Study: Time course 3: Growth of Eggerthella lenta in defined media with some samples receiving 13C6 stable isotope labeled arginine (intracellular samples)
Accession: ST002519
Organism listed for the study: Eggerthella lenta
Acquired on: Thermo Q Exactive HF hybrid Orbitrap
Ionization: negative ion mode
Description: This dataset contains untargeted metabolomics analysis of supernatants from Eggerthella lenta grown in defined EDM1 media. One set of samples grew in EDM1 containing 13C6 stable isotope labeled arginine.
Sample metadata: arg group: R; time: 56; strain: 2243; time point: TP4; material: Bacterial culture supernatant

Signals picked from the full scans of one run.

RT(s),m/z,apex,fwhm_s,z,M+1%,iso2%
253,222.765,4.7e4,7,-,-,-
253,204.792,4.3e4,9,-,-,-
253,224.763,3.5e4,6,-,-,-
253,226.997,3.1e4,12,-,-,-
253,303.767,1.6e4,10,-,-,-
253,228.994,1.5e4,16,-,-,-
253,182.811,1.3e4,11,-,-,-
255,61.980,4.1e4,16,-,-,-
255,214.824,2.3e4,18,-,-,-
255,173.009,1.5e4,12,-,-,-
255,229.815,1.5e4,7,-,-,-
256,254.016,1.4e5,12,1,7,-
256,212.020,2.1e4,38,-,-,-
257,112.990,2.7e4,17,-,-,-
257,102.933,1.4e4,9,-,-,-
257,100.041,1.2e4,14,-,-,-
258,135.011,5.2e4,4,-,-,-
258,91.020,5.2e4,7,-,-,-
261,354.032,1.7e4,28,-,-,-
261,231.995,1.3e4,4,-,-,-
262,447.135,4.1e4,7,-,-,-
262,118.927,1.2e4,11,-,-,-
262,91.019,4.7e4,5,-,-,-
262,61.997,3.8e4,5,-,-,-
262,190.938,1.3e4,14,-,-,-
263,268.935,1.2e4,22,-,-,-
264,190.882,2.4e4,8,-,-,-
264,155.874,2.1e4,33,-,-,-
264,192.900,2.0e4,29,-,-,-
264,187.816,1.6e4,8,-,-,-
264,164.036,1.3e4,7,-,-,-
265,212.885,1.4e5,75,-,-,-
265,265.878,7.2e4,72,-,-,-
265,122.894,7.1e4,73,-,-,-
265,135.011,6.6e4,67,-,-,-
265,96.960,4.3e4,30,-,-,-
265,61.998,4.2e4,11,-,-,-
265,68.014,3.9e4,212,-,-,-
265,236.930,3.0e4,66,-,-,-
265,214.939,2.8e4,13,-,-,-
265,217.878,2.4e4,52,-,-,-
265,146.941,2.3e4,26,-,-,-
265,200.039,2.1e4,7,-,-,-
265,294.897,2.1e4,52,-,-,-
265,187.889,1.8e4,39,-,-,-
265,231.871,1.4e4,22,-,-,-
265,189.907,1.4e4,46,-,-,-
265,102.934,1.3e4,8,-,-,-
265,290.854,1.3e4,5,-,-,-
265,227.895,1.3e4,48,-,-,-
265,241.914,1.2e4,15,-,-,-
265,243.932,2.5e4,18,-,-,-
265,194.082,1.7e4,79,-,-,-
265,260.917,1.6e4,65,-,-,-
265,133.012,1.2e4,29,-,-,-
266,185.926,2.0e4,25,-,-,-
266,146.972,1.9e4,14,-,-,-
267,360.882,1.3e4,35,-,-,-
271,245.895,1.8e5,67,-,-,-
271,202.929,4.3e4,35,-,-,-
271,212.129,1.8e4,10,-,-,-
271,241.831,1.5e4,40,-,-,-
271,112.964,3.1e4,15,-,-,-
271,219.919,3.1e4,22,-,-,-
271,247.893,2.9e4,49,-,-,-
271,190.880,2.7e4,8,-,-,-
271,190.975,2.3e4,13,-,-,-
271,214.936,2.2e4,13,-,-,-
271,192.933,1.6e4,16,-,-,-
271,149.913,1.4e4,55,-,-,-
272,277.877,1.4e4,109,-,-,-
274,171.066,1.4e5,8,1,8,-
274,104.928,1.8e4,27,-,-,-
274,122.025,1.3e4,89,-,-,-
274,178.916,1.3e4,39,-,-,-
274,326.904,1.2e4,48,-,-,-
274,239.904,1.1e5,58,-,-,-
274,186.898,8.0e4,77,-,-,-
274,103.920,3.9e4,33,-,-,-
274,188.895,2.4e4,72,-,-,-
274,190.938,1.7e4,20,-,-,-
274,210.884,1.4e4,32,-,-,-
275,174.089,3.4e4,39,-,-,-
275,251.060,1.4e4,10,-,-,-
275,127.077,1.4e4,7,-,-,-
276,226.909,9.3e4,49,-,-,-
276,267.875,2.9e4,34,-,-,-
276,190.978,2.8e4,21,-,-,-
276,326.037,2.7e4,67,-,-,-
276,213.917,2.6e4,40,-,-,-
276,188.888,1.8e4,46,-,-,-
276,190.921,1.5e4,10,-,-,-
276,370.840,1.5e4,42,-,-,-
277,168.887,2.0e5,73,-,-,-
277,240.902,1.3e5,57,-,-,-
277,130.051,1.1e5,8,-,-,-
277,292.897,7.8e4,40,-,-,-
277,207.078,3.0e4,6,-,-,-
277,212.133,2.4e4,8,-,-,-
277,190.889,2.4e4,35,-,-,-
